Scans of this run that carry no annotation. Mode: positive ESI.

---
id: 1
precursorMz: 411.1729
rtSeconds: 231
mz: [95.0476, 105.0349, 125.0966, 127.0773, 135.1205, 167.1410, 199.1140, 205.1230, 205.1572, 217.0829, 218.0833, 219.0931, 219.1359, 223.0782, 261.1050, 262.1533, 275.2072, 282.1269, 295.1923, 312.1431, 314.1541, 316.1552, 333.1587, 350.1349, 351.1419, 357.2427, 373.2247, 409.2163]
abundance: [4, 6, 8, 4, 4, 4, 4, 4, 4, 100, 7, 4, 4, 4, 5, 4, 6, 4, 4, 5, 4, 4, 6, 4, 5, 4, 5, 7]

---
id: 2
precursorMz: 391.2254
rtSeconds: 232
mz: [109.0623, 111.0814, 141.0920, 143.1055, 153.0895, 157.0851, 175.0979, 183.0649, 208.0692, 213.1102, 217.0426, 217.1406, 218.1511, 225.1630, 227.1302, 231.1196, 233.1164, 241.1901, 245.1365, 251.1264, 262.1163, 289.1358, 355.2119, 356.2102, 373.2205, 374.1564, 374.2214, 389.1996]
abundance: [7, 4, 4, 4, 5, 14, 5, 6, 4, 15, 4, 19, 8, 4, 5, 22, 4, 5, 16, 4, 6, 4, 27, 6, 100, 5, 20, 7]

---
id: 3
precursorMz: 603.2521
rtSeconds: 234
mz: [98.0660, 105.0656, 106.0379, 117.0691, 158.0672, 189.0527, 207.1334, 209.1204, 261.1076, 261.1728, 268.0692, 312.1631, 313.1440, 337.1118, 363.1797, 365.1363, 366.1363, 385.2090, 388.1646, 395.2037, 409.2465, 410.2163, 446.6603, 451.5350, 456.1389, 547.8351, 569.3244, 585.3098]
abundance: [6, 6, 6, 5, 6, 5, 5, 8, 22, 5, 5, 5, 5, 7, 7, 100, 23, 6, 6, 6, 6, 5, 6, 6, 7, 5, 9, 5]

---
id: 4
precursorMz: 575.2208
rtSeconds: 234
mz: [147.1157, 149.0633, 152.1153, 163.1160, 204.0881, 241.0793, 249.0936, 261.1110, 265.0685, 297.1832, 307.1764, 313.1616, 334.1542, 335.1830, 336.1852, 337.1025, 338.1071, 351.1257, 365.1353, 366.1346, 371.6537, 384.1913, 398.1339, 398.1974, 434.7407, 481.2864, 484.3181, 502.8019]
abundance: [11, 11, 11, 12, 11, 13, 11, 40, 11, 11, 13, 12, 11, 22, 11, 100, 26, 15, 26, 11, 11, 11, 11, 14, 13, 13, 11, 12]

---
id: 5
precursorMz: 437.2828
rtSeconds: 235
mz: [99.0389, 125.0923, 131.0838, 133.1014, 151.9142, 165.0896, 202.0425, 217.1423, 218.1424, 229.1340, 230.1879, 231.1722, 234.0650, 239.1506, 251.0679, 251.0962, 262.1438, 319.1780, 337.1225, 348.1292, 360.2894, 363.2123, 391.2649, 417.1428, 434.2614, 435.1010, 435.2417, 437.2862]
abundance: [4, 5, 5, 9, 5, 4, 5, 6, 5, 4, 5, 4, 5, 5, 4, 5, 5, 5, 5, 4, 6, 6, 4, 4, 4, 5, 21, 100]

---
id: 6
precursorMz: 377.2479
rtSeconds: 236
mz: [107.0844, 122.0293, 125.0977, 135.0790, 137.0618, 143.0614, 143.1066, 144.1120, 149.0604, 167.1087, 179.1108, 187.0351, 201.0405, 217.1425, 218.1418, 229.1243, 267.1929, 285.2071, 287.2190, 291.1917, 315.1487, 337.1097, 343.2425, 359.2418, 360.2420, 360.3170, 361.2460, 375.2094]
abundance: [13, 5, 12, 7, 5, 6, 14, 11, 15, 6, 5, 6, 6, 44, 7, 7, 14, 6, 5, 5, 6, 13, 6, 100, 21, 7, 11, 6]

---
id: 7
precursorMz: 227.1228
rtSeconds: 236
mz: [99.0410, 105.0315, 109.1005, 121.1006, 123.0806, 127.1127, 131.0906, 133.1006, 137.0959, 139.0076, 149.0579, 149.0964, 149.1352, 150.0574, 151.1081, 155.1094, 157.9871, 169.1194, 191.1099, 204.0908, 207.1349, 208.1381, 209.0541, 209.1534, 210.1528, 225.1058, 225.1412, 227.1232]
abundance: [7, 8, 12, 4, 11, 4, 4, 6, 5, 5, 17, 6, 7, 5, 8, 7, 5, 14, 7, 8, 4, 6, 5, 8, 4, 9, 10, 100]

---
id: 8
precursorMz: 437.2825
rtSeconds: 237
mz: [123.0748, 141.1110, 147.1204, 156.1259, 162.0663, 163.0422, 177.0811, 177.1102, 217.1687, 221.1164, 227.1236, 231.1420, 237.1156, 249.1468, 249.1970, 260.0782, 263.0943, 271.1525, 272.1158, 278.0942, 296.0702, 313.1121, 348.1292, 383.2057, 384.2494, 419.2325, 435.2678, 437.2833]
abundance: [9, 9, 9, 8, 9, 9, 9, 10, 9, 14, 14, 8, 13, 11, 9, 8, 9, 10, 10, 8, 9, 8, 9, 9, 10, 10, 53, 100]

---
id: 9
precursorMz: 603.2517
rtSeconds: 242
mz: [93.0694, 105.0716, 181.0530, 184.0705, 209.0885, 219.1174, 232.1496, 261.1068, 262.1120, 277.0805, 296.1156, 329.1862, 347.2164, 350.0011, 365.1350, 365.1908, 366.1409, 367.1407, 367.2001, 371.1169, 385.1184, 389.2499, 408.1206, 418.7440, 451.1501, 517.9839, 553.3278, 587.3262]
abundance: [3, 3, 3, 3, 3, 3, 3, 30, 9, 4, 4, 4, 6, 4, 100, 9, 24, 9, 6, 3, 4, 3, 5, 3, 4, 3, 3, 3]

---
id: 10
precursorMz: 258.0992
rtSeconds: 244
mz: [105.0327, 106.0370, 117.0909, 123.0769, 160.9890, 163.0744, 164.0777, 178.9988, 197.0098, 197.0813, 198.0159, 215.0202, 239.1269, 240.1308, 241.1330, 258.1003]
abundance: [31, 5, 17, 2, 4, 100, 14, 3, 2, 2, 2, 2, 75, 23, 4, 36]

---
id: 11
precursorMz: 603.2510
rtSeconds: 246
mz: [95.0848, 131.0860, 133.1003, 147.0745, 160.9974, 179.0043, 184.1181, 193.1226, 231.1267, 261.1080, 262.1099, 316.6822, 335.1809, 337.2013, 337.9989, 363.1722, 365.1336, 366.1372, 367.1458, 368.6773, 399.2329, 417.1464, 421.2683, 455.2470, 515.3024, 587.4031, 601.2825, 601.3674]
abundance: [6, 7, 5, 6, 5, 5, 5, 5, 6, 31, 7, 5, 5, 5, 6, 6, 100, 19, 8, 5, 5, 5, 5, 5, 5, 5, 6, 5]

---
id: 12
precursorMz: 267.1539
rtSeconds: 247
mz: [111.0836, 123.1145, 139.0360, 151.1092, 153.1420, 157.0639, 163.1130, 167.0343, 167.0702, 170.0463, 175.1446, 179.1002, 183.0355, 184.0806, 192.0881, 193.0565, 193.1179, 195.0616, 198.0944, 203.1093, 206.1067, 209.1132, 215.1839, 222.1030, 231.1421, 248.1468, 265.0976, 267.1552]
abundance: [6, 9, 7, 7, 7, 7, 6, 6, 6, 7, 7, 7, 7, 7, 9, 9, 9, 6, 7, 7, 7, 7, 6, 9, 8, 9, 7, 100]

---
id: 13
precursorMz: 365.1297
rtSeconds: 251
mz: [96.9918, 101.0578, 105.0695, 106.0318, 113.1126, 117.0754, 117.0904, 121.0648, 149.0995, 151.1114, 165.0852, 167.0700, 181.0449, 183.0985, 185.1176, 192.0934, 215.1049, 243.0961, 245.1335, 247.1360, 263.1070, 266.1418, 293.2138, 305.1595, 330.1680, 349.1976, 363.1814, 363.2123]
abundance: [48, 44, 46, 48, 54, 42, 46, 42, 42, 70, 80, 52, 42, 78, 44, 48, 46, 44, 46, 44, 60, 46, 44, 46, 48, 58, 100, 88]

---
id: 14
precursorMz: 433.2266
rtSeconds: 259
mz: [141.0855, 181.0853, 183.0812, 183.1377, 189.1088, 213.1073, 219.1357, 227.1268, 228.1257, 231.1542, 239.1169, 241.1432, 245.1384, 246.1436, 259.1569, 292.1901, 309.1076, 317.1568, 343.1579, 381.2218, 382.2219, 397.2223, 398.2324, 415.2342, 416.2377, 417.2422, 418.2319, 431.2391]
abundance: [7, 6, 6, 6, 13, 11, 6, 76, 24, 9, 6, 10, 43, 10, 6, 6, 9, 6, 6, 8, 6, 38, 12, 100, 13, 9, 6, 8]

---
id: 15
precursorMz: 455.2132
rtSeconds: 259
mz: [123.0770, 141.1111, 145.0635, 147.0433, 185.1124, 191.1414, 195.1033, 199.1283, 210.0615, 229.1034, 269.1804, 289.1564, 295.1939, 296.1900, 305.1426, 324.2346, 339.1956, 372.2019, 377.2744, 393.1590, 401.2749, 404.2384, 405.2263, 421.2747, 438.1089, 439.2659, 453.2057, 453.2497]
abundance: [68, 68, 66, 68, 66, 71, 63, 66, 71, 66, 63, 74, 100, 66, 63, 66, 71, 71, 71, 71, 71, 92, 63, 68, 63, 74, 84, 66]

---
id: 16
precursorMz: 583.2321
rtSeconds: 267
mz: [129.0703, 168.1023, 186.1254, 199.1227, 201.1280, 213.1493, 225.1324, 236.1349, 263.1911, 267.1502, 277.1701, 302.9377, 305.0869, 321.6907, 337.1019, 343.1542, 365.1327, 371.2474, 374.1952, 381.1847, 397.2377, 493.3199, 513.3191, 545.3257, 563.3431, 580.3430, 581.3622, 583.2363]
abundance: [10, 11, 9, 10, 14, 10, 10, 9, 9, 26, 9, 12, 9, 9, 9, 17, 16, 10, 10, 15, 9, 10, 10, 22, 10, 12, 37, 100]

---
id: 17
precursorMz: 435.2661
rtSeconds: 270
mz: [95.0556, 97.0978, 105.0392, 109.0978, 122.0954, 123.0779, 124.9857, 137.1016, 153.0585, 163.1136, 167.1372, 172.0799, 178.9754, 183.1406, 205.0266, 221.1334, 228.1283, 245.1332, 246.1458, 274.1633, 307.1222, 321.1635, 358.2211, 381.2309, 399.2334, 415.2371, 433.2507, 435.2704]
abundance: [8, 6, 6, 7, 7, 11, 6, 6, 7, 8, 7, 6, 6, 6, 7, 6, 6, 10, 6, 6, 6, 6, 6, 8, 9, 6, 17, 100]

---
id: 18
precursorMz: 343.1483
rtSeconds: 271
mz: [105.0332, 105.0677, 106.0400, 119.0819, 125.0947, 127.0748, 129.0682, 145.0996, 158.0398, 163.0742, 164.0785, 167.1038, 209.1186, 210.1223, 213.0634, 227.1367, 237.1230, 238.1129, 270.0998, 283.0867, 287.1554, 289.1702, 291.1582, 291.1934, 292.2006, 293.2087, 309.2050, 319.1572]
abundance: [40, 5, 5, 8, 5, 5, 5, 5, 5, 100, 11, 5, 7, 5, 5, 5, 5, 5, 6, 5, 5, 7, 6, 9, 5, 5, 8, 5]

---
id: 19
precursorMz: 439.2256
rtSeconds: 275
mz: [95.0845, 107.0865, 115.1112, 123.1145, 131.0884, 151.0774, 173.1315, 179.0151, 179.1055, 182.0926, 192.0798, 227.1371, 228.1306, 259.1780, 261.1084, 264.0594, 334.2522, 338.2441, 351.2261, 354.0785, 362.1561, 363.1783, 403.2515, 407.2347, 436.2774, 437.2088, 437.2549, 439.2281]
abundance: [6, 6, 6, 5, 6, 6, 6, 7, 8, 6, 6, 6, 6, 6, 6, 6, 7, 6, 6, 6, 6, 6, 6, 6, 7, 12, 15, 100]

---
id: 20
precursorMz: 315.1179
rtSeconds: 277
mz: [105.0321, 105.9398, 109.0959, 125.0592, 125.9524, 143.1069, 149.0595, 149.0902, 150.0640, 163.0731, 176.9784, 180.0384, 182.0876, 183.0601, 187.0791, 197.0497, 208.1042, 214.0979, 237.1967, 245.1873, 250.1872, 252.0302, 278.2143, 281.2145, 286.1425, 295.2314, 299.2024, 313.0952]
abundance: [30, 8, 7, 6, 7, 6, 100, 6, 22, 7, 6, 6, 6, 6, 6, 6, 7, 6, 7, 6, 6, 6, 6, 8, 6, 7, 6, 7]

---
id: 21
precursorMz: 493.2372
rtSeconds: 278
mz: [105.0692, 123.0815, 125.0946, 141.0923, 155.1142, 157.0883, 171.1319, 181.1255, 183.1010, 193.1202, 199.1621, 209.1521, 211.0916, 241.1412, 245.0656, 261.1794, 323.1880, 325.1986, 331.1954, 356.2295, 380.7194, 456.2641, 457.2684, 473.2728, 491.1943, 491.2644, 491.2944, 493.2390]
abundance: [3, 3, 3, 4, 4, 3, 4, 3, 3, 3, 4, 5, 4, 4, 6, 4, 3, 4, 5, 4, 4, 3, 6, 4, 4, 5, 8, 100]

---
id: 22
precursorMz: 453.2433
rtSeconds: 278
mz: [133.1039, 137.0946, 166.0799, 174.0991, 180.0969, 189.1212, 199.0667, 227.1262, 235.1646, 239.0034, 239.1694, 255.1293, 257.1296, 258.1008, 261.1418, 264.1696, 272.0801, 283.1569, 285.1106, 332.1984, 376.2212, 397.2499, 399.2408, 434.2104, 439.2293, 446.2531, 451.2563, 453.2478]
abundance: [6, 10, 7, 8, 7, 8, 8, 24, 7, 6, 6, 6, 9, 7, 7, 7, 7, 9, 7, 7, 7, 8, 9, 8, 8, 6, 15, 100]

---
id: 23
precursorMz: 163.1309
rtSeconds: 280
mz: [88.0189, 97.9912, 98.9856, 103.0518, 105.0328, 106.0306, 117.9355, 117.9635, 118.0456, 119.0822, 121.0672, 123.0837, 123.1035, 131.0475, 134.0781, 139.0522, 139.9845, 145.1234]
abundance: [9, 7, 8, 8, 100, 7, 7, 7, 11, 9, 8, 7, 8, 8, 7, 9, 8, 10]

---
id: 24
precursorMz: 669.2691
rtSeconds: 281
mz: [105.0689, 131.0838, 146.0877, 167.0702, 195.1172, 201.1242, 233.0745, 279.1482, 283.2001, 299.1708, 353.2012, 360.1913, 365.1306, 379.0876, 395.2272, 397.2178, 429.1915, 458.1407, 497.2179, 515.1720, 515.3119, 527.5192, 528.2704, 547.9185, 627.1815, 667.3263, 667.3975, 669.2704]
abundance: [10, 7, 7, 7, 7, 7, 6, 7, 6, 6, 7, 7, 10, 7, 7, 8, 8, 7, 7, 7, 8, 7, 9, 8, 7, 20, 8, 100]

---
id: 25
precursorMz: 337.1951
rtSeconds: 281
mz: [106.0644, 114.1023, 119.0846, 134.0573, 135.1137, 137.0269, 137.0945, 171.1109, 173.1035, 180.9862, 183.1081, 190.1148, 237.2115, 248.0716, 251.1089, 271.0576, 275.0789, 285.1775, 297.1591, 301.1996, 303.1523, 315.1135, 317.2806, 319.1248, 319.1497, 319.2420, 335.2176, 337.1983]
abundance: [9, 10, 12, 12, 12, 11, 11, 10, 10, 11, 11, 10, 10, 10, 12, 11, 10, 10, 10, 18, 10, 10, 13, 12, 10, 12, 100, 85]

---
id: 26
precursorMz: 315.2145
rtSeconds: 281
mz: [105.0307, 106.0358, 107.0835, 137.0968, 148.8618, 149.0585, 150.0641, 150.9137, 152.0736, 164.1153, 169.0884, 171.1421, 175.1262, 183.1377, 199.1395, 214.2138, 221.0563, 225.0320, 240.1294, 257.1400, 260.2353, 279.1949, 280.2608, 281.2671, 283.1867, 284.0974, 297.2242, 298.2731]
abundance: [22, 7, 6, 7, 6, 100, 12, 7, 8, 7, 7, 8, 10, 7, 10, 8, 8, 7, 7, 7, 7, 29, 30, 11, 7, 8, 7, 7]

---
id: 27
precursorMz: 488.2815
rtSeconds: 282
mz: [105.0351, 119.0869, 135.0815, 147.0410, 181.1165, 189.1151, 209.1176, 221.1599, 227.1268, 228.1310, 229.1216, 245.1365, 245.1963, 255.1071, 261.1146, 281.0465, 283.1516, 285.1643, 314.1617, 316.2889, 333.1509, 451.2184, 453.2476, 453.3338, 454.2491, 455.2635, 471.2693, 471.3521]
abundance: [10, 15, 10, 10, 10, 11, 10, 10, 100, 28, 10, 49, 10, 11, 10, 12, 71, 14, 10, 13, 12, 10, 74, 22, 38, 13, 16, 15]

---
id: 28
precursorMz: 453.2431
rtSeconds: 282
mz: [95.0497, 98.9876, 107.0860, 109.0937, 123.0462, 127.0770, 143.1091, 145.0660, 161.1365, 165.1333, 171.0356, 181.1185, 199.1144, 216.0278, 221.0003, 299.1676, 303.1256, 309.2162, 313.1089, 349.1616, 374.1186, 381.2343, 402.2146, 420.1535, 436.2727, 450.2784, 451.2559, 453.2445]
abundance: [7, 8, 12, 6, 8, 6, 6, 6, 8, 6, 6, 7, 6, 6, 7, 6, 7, 6, 7, 7, 6, 7, 7, 6, 6, 10, 13, 100]

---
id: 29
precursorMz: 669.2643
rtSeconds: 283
mz: [95.0866, 119.0826, 121.1015, 123.0793, 129.0682, 141.0721, 157.1022, 161.0608, 165.1307, 184.0699, 196.1991, 222.2226, 240.1265, 243.1800, 288.2916, 316.2822, 318.6920, 331.2026, 357.1306, 358.2323, 459.1971, 459.2866, 507.3372, 637.4105, 651.2532, 651.3727, 667.3561, 669.2737]
abundance: [8, 9, 9, 8, 10, 12, 14, 8, 8, 8, 9, 8, 9, 8, 22, 18, 8, 8, 8, 9, 10, 8, 9, 13, 8, 13, 20, 100]

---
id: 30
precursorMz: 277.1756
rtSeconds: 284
mz: [123.0838, 135.1186, 137.1320, 139.0711, 142.1334, 152.0567, 157.0965, 161.0962, 183.1407, 187.0818, 202.1333, 204.0713, 210.1051, 212.1474, 217.1750, 219.0718, 221.0655, 225.1248, 229.0495, 249.1065, 251.2228, 259.1497, 261.1089, 261.1860, 261.2215, 275.0860, 275.2035, 277.1757]
abundance: [9, 9, 8, 9, 9, 12, 9, 9, 8, 8, 8, 10, 9, 10, 9, 9, 10, 10, 10, 8, 8, 10, 12, 9, 9, 12, 10, 100]

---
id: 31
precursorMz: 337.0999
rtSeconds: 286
mz: [97.1017, 102.9691, 133.1039, 145.1019, 161.0986, 165.1001, 168.1179, 171.1318, 183.1028, 195.0951, 196.1072, 200.0609, 209.1780, 211.9677, 217.1191, 230.0735, 232.1408, 233.1142, 234.0987, 237.1382, 294.1328, 317.2101, 318.2413, 335.1145, 335.1769, 335.2153, 335.2526, 337.1043]
abundance: [3, 3, 3, 3, 3, 3, 3, 3, 3, 4, 5, 3, 3, 3, 3, 3, 3, 3, 4, 3, 3, 3, 4, 3, 7, 12, 3, 100]

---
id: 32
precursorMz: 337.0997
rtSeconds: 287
mz: [96.0877, 127.1107, 133.1016, 149.0552, 151.1093, 159.0728, 159.1088, 161.1290, 167.1064, 177.0893, 183.0438, 199.1033, 205.1206, 239.2340, 244.0956, 249.0719, 249.1347, 258.0908, 259.1496, 275.0760, 287.1555, 293.2133, 301.1656, 309.1575, 312.2302, 319.2141, 335.2180, 337.1044]
abundance: [3, 4, 3, 4, 4, 4, 4, 3, 3, 3, 3, 4, 4, 4, 5, 3, 4, 4, 4, 4, 4, 11, 3, 4, 3, 3, 16, 100]

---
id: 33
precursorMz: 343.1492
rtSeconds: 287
mz: [105.0332, 106.0359, 115.0751, 119.0822, 123.0794, 141.0876, 163.0742, 164.0765, 166.0902, 171.1003, 187.0844, 187.1061, 197.1472, 207.1387, 208.1413, 211.0990, 225.1098, 227.1248, 236.1077, 240.2363, 251.0872, 261.0253, 265.2112, 273.1819, 283.1771, 291.1951, 292.2006, 310.2157]
abundance: [70, 5, 6, 5, 6, 6, 100, 9, 5, 5, 5, 5, 6, 5, 5, 5, 15, 5, 6, 11, 5, 6, 6, 13, 6, 7, 6, 6]

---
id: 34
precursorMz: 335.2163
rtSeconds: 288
mz: [105.0326, 106.0349, 109.0979, 113.1340, 123.0397, 148.1207, 149.0582, 149.0974, 150.0628, 165.1129, 166.0928, 207.0986, 218.0870, 221.1541, 227.0949, 230.1189, 238.1989, 249.1472, 262.1765, 277.1142, 279.2264, 288.2312, 297.2349, 298.1268, 307.2163, 333.2001, 333.2648, 335.2191]
abundance: [6, 5, 5, 5, 5, 6, 19, 5, 20, 6, 5, 5, 5, 7, 5, 5, 6, 6, 5, 5, 5, 6, 5, 6, 5, 10, 6, 100]

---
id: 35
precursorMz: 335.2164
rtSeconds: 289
mz: [105.0677, 106.0369, 119.0869, 137.0596, 141.0923, 149.0576, 150.0617, 151.0669, 159.1188, 163.0754, 168.0844, 175.1421, 183.1288, 185.1098, 193.1119, 197.0075, 208.9911, 209.1262, 211.0945, 215.0255, 229.1269, 269.0681, 280.1938, 280.2353, 317.2052, 333.1974, 333.2405, 335.2178]
abundance: [2, 2, 2, 2, 3, 16, 20, 2, 2, 5, 3, 2, 2, 2, 2, 2, 2, 3, 3, 2, 4, 2, 3, 5, 4, 7, 2, 100]

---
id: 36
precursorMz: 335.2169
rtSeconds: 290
mz: [106.0338, 125.0612, 127.9750, 135.1161, 147.0795, 149.0600, 150.0609, 155.1018, 157.0814, 168.1075, 188.1054, 212.1964, 221.1126, 223.0963, 227.1366, 234.1200, 245.0624, 245.1402, 247.0864, 263.0752, 275.1615, 280.2004, 297.9995, 299.2206, 316.1663, 316.2828, 333.1696, 335.2178]
abundance: [15, 17, 16, 17, 19, 89, 46, 19, 15, 15, 16, 16, 17, 27, 15, 22, 18, 20, 16, 16, 17, 17, 17, 16, 17, 66, 39, 100]

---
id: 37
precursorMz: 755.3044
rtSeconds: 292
mz: [129.0705, 193.1088, 195.1077, 213.1331, 253.1599, 316.1949, 350.7126, 373.1972, 385.1987, 396.1832, 417.2423, 437.2541, 471.5664, 494.2669, 511.8569, 515.2365, 530.3229, 554.2667, 614.3038, 622.0298, 695.2827, 695.3661, 751.3898, 751.4576, 753.2742, 753.3691, 753.4446, 755.3092]
abundance: [9, 7, 7, 7, 10, 7, 7, 7, 7, 8, 8, 8, 7, 7, 7, 9, 7, 7, 10, 7, 11, 7, 10, 11, 7, 8, 10, 100]

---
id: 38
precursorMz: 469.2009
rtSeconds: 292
mz: [107.0846, 111.0795, 119.0855, 125.0563, 139.1156, 140.1187, 182.1009, 202.0965, 202.1389, 213.0779, 227.1668, 237.0925, 239.1572, 244.2105, 261.1071, 306.1753, 361.2114, 409.1845, 409.3032, 435.2656, 436.2835, 437.2929, 451.2440, 451.3031, 453.2790, 466.3526, 467.2505, 469.2060]
abundance: [10, 10, 10, 10, 11, 10, 10, 11, 11, 13, 11, 11, 14, 10, 17, 10, 16, 11, 12, 15, 13, 12, 11, 26, 16, 11, 12, 100]

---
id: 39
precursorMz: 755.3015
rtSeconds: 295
mz: [91.0539, 103.0519, 123.0779, 129.0662, 131.0838, 141.0703, 155.0697, 157.0973, 159.1114, 171.1163, 195.1146, 196.1185, 239.0896, 242.0901, 248.1503, 291.2024, 375.1959, 377.2170, 395.1855, 459.2656, 462.4709, 465.2799, 489.2929, 615.2849, 695.2909, 751.3401, 753.3888, 755.3083]
abundance: [8, 5, 9, 7, 9, 7, 5, 6, 7, 8, 7, 6, 7, 6, 5, 9, 8, 5, 6, 7, 5, 5, 6, 5, 9, 7, 6, 100]

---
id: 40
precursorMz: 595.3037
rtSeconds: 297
mz: [128.0649, 131.0899, 165.0872, 167.1011, 182.1650, 207.1425, 228.2675, 262.1091, 279.1537, 293.2071, 295.1917, 307.0800, 333.2148, 337.0991, 338.1064, 427.2616, 440.2170, 509.3584, 541.3256, 541.3626, 543.3767, 558.3069, 561.3768, 563.3566, 569.6963, 582.6047, 593.3273, 595.3072]
abundance: [6, 5, 5, 5, 5, 6, 5, 6, 17, 7, 5, 8, 6, 18, 8, 5, 5, 5, 8, 9, 6, 7, 10, 8, 6, 6, 22, 100]

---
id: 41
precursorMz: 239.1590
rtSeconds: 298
mz: [97.0664, 105.0333, 107.0845, 108.0867, 111.0417, 137.1338, 153.0854, 157.0166, 163.0740, 174.0833, 175.1499, 177.1183, 177.1633, 181.0987, 195.1422, 197.1107, 198.2176, 199.1901, 200.1312, 201.0886, 203.0103, 219.0892, 219.1376, 223.1304, 225.0887, 227.1006, 237.1058, 239.1595]
abundance: [6, 62, 6, 6, 6, 7, 8, 6, 100, 10, 7, 8, 6, 7, 6, 8, 10, 6, 6, 7, 6, 8, 7, 6, 6, 6, 8, 71]

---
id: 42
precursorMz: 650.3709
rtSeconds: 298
mz: [157.0988, 163.1084, 177.1077, 207.1356, 227.1265, 285.1877, 293.8475, 307.0895, 333.1976, 336.2202, 337.1036, 337.1970, 338.1090, 351.2188, 365.1328, 366.1341, 399.2323, 415.2378, 435.2755, 445.2364, 457.2733, 577.3504, 595.3484, 596.3488, 598.3412, 629.4393, 647.3561, 647.3953]
abundance: [12, 8, 8, 10, 13, 9, 9, 18, 10, 10, 100, 16, 20, 11, 14, 8, 13, 16, 9, 10, 9, 9, 9, 9, 9, 9, 8, 9]

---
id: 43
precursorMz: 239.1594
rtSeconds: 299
mz: [95.0857, 99.0806, 105.0324, 106.0358, 109.0978, 111.1130, 113.0938, 115.0707, 117.0928, 121.0985, 127.0680, 140.0621, 145.0999, 149.1240, 153.0879, 163.0746, 164.0778, 170.9706, 179.0700, 195.1590, 199.1003, 219.0921, 230.1277, 231.0606, 236.0495, 237.1106, 237.1493, 239.1617]
abundance: [8, 6, 38, 10, 8, 6, 9, 6, 6, 7, 6, 7, 6, 6, 11, 100, 7, 6, 7, 6, 7, 6, 7, 7, 7, 9, 7, 90]

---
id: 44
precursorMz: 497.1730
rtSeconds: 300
mz: [109.0999, 111.0439, 121.0672, 133.1039, 135.0884, 149.0665, 151.1151, 159.0762, 163.1084, 177.1395, 183.1002, 183.1351, 184.0861, 237.1199, 261.1114, 288.1365, 292.2039, 293.2178, 335.2231, 337.1051, 338.1219, 340.1485, 445.3234, 463.3043, 477.2819, 494.3251, 495.2979, 497.1781]
abundance: [11, 8, 11, 7, 9, 14, 7, 8, 8, 7, 7, 8, 7, 7, 17, 8, 7, 12, 7, 15, 8, 7, 10, 10, 12, 8, 14, 100]

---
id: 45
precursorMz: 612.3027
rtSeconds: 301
mz: [125.0915, 131.0862, 143.1080, 161.0885, 165.1230, 207.1013, 215.0733, 228.1326, 234.0866, 251.1747, 267.1609, 275.0791, 300.1967, 311.1730, 315.2056, 369.2317, 416.7617, 427.2735, 437.2233, 442.2219, 449.2097, 470.6901, 593.3715, 605.6713, 609.2864, 609.3369, 610.3283, 612.3056]
abundance: [10, 10, 13, 10, 10, 10, 11, 17, 10, 11, 19, 10, 10, 11, 12, 10, 10, 17, 14, 11, 10, 10, 17, 10, 12, 16, 18, 100]

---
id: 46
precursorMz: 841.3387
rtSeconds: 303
mz: [93.0733, 109.0645, 116.0645, 117.0685, 118.0758, 129.0646, 141.0721, 143.0827, 195.1158, 213.1183, 235.1492, 236.1533, 239.1446, 273.1237, 275.1910, 280.1803, 297.2825, 393.2299, 408.2656, 454.5181, 472.8921, 481.2125, 492.9712, 549.3809, 683.4424, 735.5051, 839.4063, 841.3458]
abundance: [8, 7, 8, 10, 8, 8, 8, 10, 14, 8, 10, 8, 10, 8, 12, 12, 9, 9, 8, 7, 7, 8, 8, 7, 8, 8, 10, 100]

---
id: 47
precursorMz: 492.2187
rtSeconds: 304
mz: [105.0331, 117.0896, 149.0251, 149.0591, 150.0641, 163.0738, 168.0947, 181.1309, 193.0858, 194.0960, 199.0976, 205.1661, 208.0667, 211.0979, 244.1017, 265.1059, 280.0242, 306.1995, 307.1884, 341.1011, 342.1021, 399.1495, 455.2352, 457.3651, 477.3162, 489.3365, 490.2167, 490.3174]
abundance: [62, 35, 12, 100, 10, 14, 7, 7, 47, 11, 6, 6, 6, 17, 6, 24, 7, 7, 10, 44, 9, 9, 7, 6, 8, 7, 8, 7]

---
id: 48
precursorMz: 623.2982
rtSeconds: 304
mz: [125.0924, 128.0628, 132.1080, 133.1004, 135.0838, 143.1068, 147.0772, 209.0787, 225.0770, 269.1335, 284.1983, 303.1907, 305.1498, 329.1956, 337.1021, 364.6655, 399.1702, 438.2504, 447.1481, 457.1758, 459.2484, 480.7678, 559.0699, 568.3383, 620.3602, 621.3203, 621.3933, 623.3039]
abundance: [11, 7, 6, 6, 6, 6, 7, 12, 6, 6, 6, 7, 7, 6, 8, 6, 6, 6, 7, 6, 6, 6, 6, 6, 9, 17, 10, 100]

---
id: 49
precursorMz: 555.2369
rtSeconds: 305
mz: [109.0647, 109.0991, 117.0721, 123.1213, 125.0969, 131.0828, 141.0523, 143.1105, 144.1027, 155.0772, 207.0974, 211.1438, 227.1627, 243.1523, 261.1123, 262.8369, 263.0820, 279.1471, 308.1720, 334.1220, 336.2039, 495.2234, 535.3224, 539.3018, 539.3434, 552.3202, 553.2947, 555.2393]
abundance: [6, 6, 12, 6, 10, 11, 6, 11, 7, 7, 7, 7, 8, 6, 7, 8, 6, 6, 7, 6, 8, 10, 7, 7, 8, 10, 16, 100]

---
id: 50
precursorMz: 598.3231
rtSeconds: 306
mz: [105.0677, 107.0846, 125.0949, 141.0899, 146.1023, 161.0973, 209.1205, 211.1321, 225.1515, 227.1278, 229.0922, 245.0892, 245.1371, 249.1534, 284.1212, 293.2175, 320.9711, 413.2137, 419.2371, 545.3676, 560.3368, 563.3867, 565.3011, 565.3562, 583.3004, 595.3394, 596.3498, 598.3247]
abundance: [5, 6, 5, 6, 4, 4, 5, 5, 5, 9, 5, 5, 5, 5, 6, 8, 5, 5, 6, 5, 7, 6, 7, 6, 6, 28, 19, 100]

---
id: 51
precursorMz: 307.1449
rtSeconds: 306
mz: [91.0552, 109.0277, 118.0651, 119.0457, 121.1034, 133.0993, 146.0927, 153.0265, 180.1102, 189.0419, 204.1393, 210.1337, 215.0354, 221.1353, 235.1341, 237.1199, 249.1471, 262.0380, 263.0779, 263.1969, 271.1594, 287.1014, 287.1890, 291.1931, 292.1054, 292.1953, 305.1657, 305.2102]
abundance: [9, 11, 9, 9, 8, 17, 11, 9, 9, 10, 11, 11, 9, 9, 8, 9, 9, 9, 12, 13, 9, 9, 10, 100, 9, 11, 15, 15]

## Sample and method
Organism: Homo sapiens
Mass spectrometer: maXis
Study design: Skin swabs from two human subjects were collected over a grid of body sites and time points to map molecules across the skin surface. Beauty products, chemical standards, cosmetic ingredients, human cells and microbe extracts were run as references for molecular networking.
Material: skin swab
Dataset: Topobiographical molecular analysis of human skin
